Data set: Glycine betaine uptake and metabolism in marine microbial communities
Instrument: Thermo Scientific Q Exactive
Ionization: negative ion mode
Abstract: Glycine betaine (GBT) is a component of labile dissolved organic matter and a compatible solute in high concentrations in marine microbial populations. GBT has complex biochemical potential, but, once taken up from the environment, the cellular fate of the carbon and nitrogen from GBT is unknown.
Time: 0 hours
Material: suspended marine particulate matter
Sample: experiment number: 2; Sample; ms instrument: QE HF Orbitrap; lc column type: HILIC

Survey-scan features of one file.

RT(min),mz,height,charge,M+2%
6.92,209.9685,1.2e5,-,-
6.92,79.9561,8.8e4,-,-
6.94,60.9668,6.5e5,-,-
6.94,126.9971,6.3e5,-,-
6.94,103.9978,9.2e4,-,-
6.95,92.0494,1.8e5,-,-
6.95,252.9377,1.3e5,-,-
6.95,88.0028,9.9e4,-,-
7.02,126.9970,7.4e5,-,-
7.02,146.9651,1.0e5,-,-
7.03,65.9972,2.2e5,-,-
7.03,214.0804,1.7e5,-,-
7.03,108.0556,1.5e5,-,-
7.03,177.0775,1.3e5,-,-
7.03,135.0666,1.3e5,-,-
7.03,162.0777,1.2e5,-,-
7.03,96.0080,1.0e5,-,-
7.05,114.9352,4.9e5,-,-
7.05,163.0617,2.9e5,-,-
7.05,60.9577,2.4e5,-,-
7.05,180.9575,1.4e5,-,-
7.05,154.0866,9.1e4,-,-
7.05,105.9348,8.6e4,-,-
7.07,126.9862,1.8e5,-,-
7.08,130.0400,5.1e5,-,-
7.08,157.0511,4.0e5,-,-
7.08,131.0354,3.6e5,-,-
7.08,186.0780,3.2e5,-,-
7.08,122.0349,2.4e5,-,-
7.08,198.0781,1.9e5,-,-
7.08,189.0774,1.6e5,-,-
7.08,173.0824,1.6e5,-,-
7.08,137.0347,1.5e5,-,-
7.08,101.0233,1.1e5,-,-
7.10,112.9981,1.5e5,-,-
7.10,112.9846,1.2e5,-,-
7.11,126.9970,7.4e5,-,-
7.13,164.0346,2.1e5,-,-
7.13,102.0549,1.0e5,-,-
7.14,188.0925,8.3e4,-,-
7.16,122.9665,1.6e5,-,-
7.16,141.0006,1.1e5,-,-
7.18,194.9054,1.8e5,-,-
7.18,157.0116,1.4e5,-,-
7.19,61.0166,4.5e5,-,-
7.19,61.0270,3.1e5,-,-
7.21,226.0542,3.1e5,-,-
7.21,311.1691,9.4e4,-,-
7.21,96.9589,8.9e4,-,-
7.22,120.0557,6.0e5,-,-
7.22,60.8695,5.8e5,-,-
7.22,107.0433,3.9e5,-,-
7.22,193.0501,1.4e5,-,-
7.26,165.8937,1.6e5,-,-
7.26,61.0097,1.6e5,-,-
7.26,163.8956,1.6e5,-,-
7.27,133.0510,3.2e5,-,-
7.27,146.0715,1.5e5,-,-
7.27,162.0666,1.3e5,-,-
7.27,101.0233,1.1e5,-,-
7.27,146.0238,7.5e4,-,-
7.29,72.0079,1.4e5,-,-
7.29,121.0396,1.3e5,-,-
7.29,172.0622,1.2e5,-,-
7.29,173.0460,9.9e4,-,-
7.29,146.0350,8.7e4,-,-
7.32,61.9983,1.4e5,-,-
7.33,222.7646,4.0e5,-,-
7.33,60.9782,1.9e5,-,-
7.33,141.0005,1.2e5,-,-
7.35,227.2015,9.8e4,-,-
7.37,60.9667,6.2e5,-,-
7.37,72.9919,1.1e5,-,-
7.37,97.0396,1.1e5,-,-
7.40,227.9497,2.2e5,-,-
7.40,218.8959,1.3e5,-,-
7.40,117.0183,9.8e4,-,-
7.41,87.0076,1.2e5,-,-
7.43,61.0359,3.3e5,-,-
7.43,284.7331,1.5e5,-,-
7.43,301.6734,1.4e5,-,-
7.44,365.6497,1.3e5,-,-
7.46,263.7395,2.0e5,-,-
7.47,102.0550,1.2e5,-,-
7.47,89.0232,1.1e5,-,-
7.49,80.9096,3.4e5,-,-
7.49,265.7376,1.8e5,-,-
7.49,223.8935,1.3e5,-,-
7.50,198.0781,1.5e5,-,-
7.50,304.6806,1.4e5,-,-
7.54,91.0290,7.3e5,-,-
7.54,148.0507,5.6e5,-,-
7.54,163.0616,5.4e5,-,-
7.54,179.8437,4.6e5,-,-
7.54,136.0506,4.3e5,-,-
7.54,181.8416,4.2e5,-,-
7.54,150.0664,4.1e5,-,-
7.54,159.0667,3.7e5,-,-
7.54,224.7626,3.4e5,-,-
7.54,176.8490,2.0e5,-,-
7.54,92.0495,1.6e5,-,-
7.54,146.0238,7.8e4,-,-
7.55,128.0343,6.9e5,-,-
7.55,390.8218,2.7e5,-,-
7.55,112.9845,1.4e5,-,-
7.57,266.7345,6.5e5,-,-
7.57,260.7409,4.9e5,-,-
7.57,61.0270,3.1e5,-,-
7.57,61.0047,2.9e5,-,-
7.58,80.0105,1.3e5,-,-
7.60,158.8442,2.5e5,-,-
7.60,394.8172,1.2e5,-,-
7.60,115.0390,1.1e5,-,-
7.61,235.9114,2.9e5,-,-
7.61,301.8890,1.6e5,-,-
7.63,169.8489,4.2e5,-,-
7.63,237.9093,1.9e5,-,-
7.64,227.9446,2.4e5,-,-
7.66,92.0243,5.1e5,-,-
7.66,68.0130,4.1e5,-,-
7.66,111.0553,3.5e5,-,-
7.66,134.0350,2.9e5,-,-
7.66,110.0349,2.6e5,-,-
7.66,114.0185,1.9e5,-,-
7.68,167.8508,3.3e5,-,-
7.68,219.8976,2.0e5,-,-
7.69,160.8422,4.7e5,-,-
7.71,162.8402,2.7e5,-,-
7.71,178.8477,1.5e5,-,-
7.71,284.7333,1.3e5,-,-
7.71,303.8867,1.3e5,-,-
7.72,392.8198,3.4e5,-,-
7.72,221.8956,3.2e5,-,-
7.72,362.6507,1.7e5,-,-
7.72,298.6865,1.7e5,-,-
7.74,227.9478,2.3e5,-,-
7.74,365.6499,1.8e5,-,-
7.75,366.6482,3.4e5,-,-
7.75,214.0804,2.4e5,-,-
7.77,368.6481,3.1e5,-,-
7.77,364.6487,2.6e5,-,-
7.77,218.8959,1.9e5,-,-
7.78,304.6804,1.5e5,-,-
7.80,370.6474,2.1e5,-,-
7.80,61.0368,1.6e5,-,-
7.80,296.6888,1.4e5,-,-
7.81,100.0392,1.2e5,-,-
7.83,61.0359,3.6e5,-,-
7.83,369.6469,1.1e5,-,-
7.84,340.8475,2.2e5,-,-
7.84,367.6482,2.1e5,-,-
7.84,87.0075,1.3e5,-,-
7.84,302.6823,1.1e5,-,-
7.86,178.8476,1.2e5,-,-
7.90,215.0740,2.0e5,-,-
7.90,138.0187,1.8e5,-,-
7.92,116.0706,1.6e5,-,-
7.92,96.0080,1.1e5,-,-
7.94,144.0558,2.4e5,-,-
7.94,173.0825,1.6e5,-,-
7.95,199.1699,1.7e5,-,-
7.96,137.0347,1.3e5,-,-
7.98,299.6854,4.4e5,-,-
7.98,61.0032,2.1e5,-,-
7.98,162.0665,2.0e5,-,-
7.98,213.0738,1.7e5,-,-
7.98,125.0346,1.5e5,-,-
7.99,307.6775,2.4e5,-,-
7.99,220.7666,2.0e5,-,-
7.99,102.0549,1.5e5,-,-
7.99,122.0845,1.4e5,-,-
7.99,112.9845,1.2e5,-,-
7.99,173.0461,8.7e4,-,-
8.01,108.0192,1.7e5,-,-
8.03,92.0243,7.4e5,-,-
8.03,120.0557,7.1e5,-,-
8.03,65.0133,6.3e5,-,-
8.03,121.0509,6.2e5,-,-
8.03,159.0668,5.4e5,-,-
8.03,131.0353,5.3e5,-,-
8.03,148.0507,5.0e5,-,-
8.03,105.0447,5.0e5,-,-
8.03,163.0617,4.6e5,-,-
8.03,130.0401,4.5e5,-,-
8.03,134.0350,4.4e5,-,-
8.03,136.0507,4.4e5,-,-
8.03,186.0780,4.3e5,-,-
8.03,118.0400,4.2e5,-,-
8.03,123.0554,3.9e5,-,-
8.03,147.0667,3.4e5,-,-
8.03,146.0716,3.3e5,-,-
8.03,122.0349,3.2e5,-,-
8.03,138.0664,3.0e5,-,-
8.03,96.0556,2.3e5,-,-
8.03,177.0775,2.2e5,-,-
8.03,210.0784,1.9e5,-,-
8.03,74.0235,1.5e5,-,-
8.04,171.0669,5.8e5,-,-
8.04,68.0130,5.2e5,-,-
8.04,157.0511,4.6e5,-,-
